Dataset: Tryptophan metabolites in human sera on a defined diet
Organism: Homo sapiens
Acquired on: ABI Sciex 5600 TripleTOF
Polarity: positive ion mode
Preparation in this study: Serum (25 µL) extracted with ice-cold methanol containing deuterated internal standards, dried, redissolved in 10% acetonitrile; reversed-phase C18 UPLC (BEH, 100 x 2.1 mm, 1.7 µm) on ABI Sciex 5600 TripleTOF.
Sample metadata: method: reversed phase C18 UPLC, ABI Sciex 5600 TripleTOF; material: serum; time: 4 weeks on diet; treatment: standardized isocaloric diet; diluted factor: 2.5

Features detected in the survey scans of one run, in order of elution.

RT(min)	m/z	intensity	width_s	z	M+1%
2.00	140.105	2.4e2	39	-	-
2.00	341.132	2.2e2	34	1	20
2.00	99.052	2.2e2	9	-	-
2.00	150.943	2.2e2	25	-	-
2.00	107.914	2.1e2	11	-	-
2.00	127.160	2.1e2	11	-	-
2.00	385.349	2.0e2	14	-	-
2.00	139.087	1.7e2	16	-	-
2.00	132.077	1.5e2	37	-	-
2.00	83.055	1.4e2	16	-	-
2.00	383.336	1.3e2	37	-	-
2.00	112.085	1.2e2	16	-	-
2.00	95.093	1.1e2	39	-	-
2.00	130.083	9.8e1	21	-	-
2.00	127.084	9.6e1	11	-	-
2.00	255.259	9.1e1	18	-	-
2.00	113.069	9.1e1	16	-	-
2.00	113.116	9.1e1	18	-	-
2.00	154.099	9.0e1	21	-	-
2.00	142.135	8.5e1	23	-	-
2.00	137.934	8.4e1	18	-	-
2.00	199.188	8.0e1	14	-	-
2.00	176.945	7.6e1	11	-	-
2.00	174.129	7.5e1	25	-	-
2.00	109.036	7.4e1	11	-	-
2.00	163.091	7.3e1	30	-	-
2.00	108.052	6.6e1	44	-	-
2.00	381.321	5.6e1	11	-	-
2.00	90.910	5.4e1	21	-	-
2.00	143.119	5.1e1	14	-	-
2.00	85.071	2.6e1	21	-	-
2.03	162.074	5.6e2	9	-	-
2.03	148.946	4.0e2	30	-	-
2.03	131.941	2.7e2	28	-	-
2.03	205.105	1.6e2	23	-	-
2.03	369.355	1.3e2	18	-	-
2.03	201.973	1.3e2	11	-	-
2.03	170.097	1.1e2	11	-	-
2.03	199.128	9.3e1	16	-	-
2.03	279.187	9.3e1	11	-	-
2.03	174.165	9.1e1	18	-	-
2.03	103.047	7.4e1	14	-	-
2.03	124.050	7.3e1	25	-	-
2.03	235.195	7.3e1	18	-	-
2.03	207.195	6.2e1	30	-	-
2.03	190.124	5.7e1	30	-	-
2.03	143.132	5.1e1	28	-	-
2.03	160.147	4.7e1	14	-	-
2.03	97.109	4.5e1	57	-	-
2.07	136.087	5.4e2	9	-	-
2.07	94.072	4.8e2	11	-	-
2.07	146.073	3.6e2	11	1	17
2.07	84.966	1.4e2	16	-	-
2.07	153.142	1.1e2	25	-	-
2.07	150.067	9.3e1	7	-	-
2.07	111.053	8.9e1	18	-	-
2.07	118.075	8.4e1	7	-	-
2.07	102.062	6.3e1	16	-	-
2.07	100.048	5.3e1	55	-	-
2.07	117.065	4.6e1	37	-	-
2.07	97.035	4.5e1	55	-	-
2.07	69.038	3.9e1	57	-	-
2.07	56.015	3.7e1	21	-	-
2.07	116.115	3.5e1	16	-	-
2.11	127.060	2.1e2	14	-	-
2.11	114.980	2.0e2	16	-	-
2.11	143.047	1.5e2	53	-	-
2.11	355.109	1.4e2	16	-	-
2.11	211.130	1.2e2	25	-	-
2.11	180.119	1.1e2	9	-	-
2.11	94.973	1.1e2	23	-	-
2.11	83.091	6.3e1	32	-	-
2.11	183.080	5.0e1	18	-	-
2.15	150.035	6.4e1	28	-	-
2.15	223.087	5.5e1	16	-	-
2.19	172.988	4.8e1	14	-	-
2.19	188.146	3.9e1	30	-	-
2.23	234.042	5.3e2	7	-	-
2.23	155.017	2.5e2	9	-	-
2.23	203.993	2.1e2	9	-	-
2.23	189.025	2.1e2	11	-	-
2.23	153.001	1.6e2	9	-	-
2.23	247.074	1.4e2	9	-	-
2.23	160.112	8.4e1	44	-	-
2.23	156.112	6.7e1	11	-	-
2.23	200.095	5.0e1	11	-	-
2.26	107.057	7.4e2	16	-	-
2.26	91.061	1.9e2	11	-	-
2.26	79.059	1.9e2	14	-	-
2.26	77.043	1.9e2	16	-	-
2.26	105.078	9.5e1	11	-	-
2.26	258.147	9.1e1	11	-	-
2.26	182.101	5.5e1	11	-	-
2.30	119.718	7.4e2	11	-	-
2.30	188.086	7.4e2	9	-	-
2.30	104.066	4.3e2	9	-	-
2.30	93.076	3.5e2	9	-	-
2.30	148.090	2.7e2	16	-	-
2.30	118.074	1.6e2	7	-	-
2.30	257.272	1.4e2	16	-	-
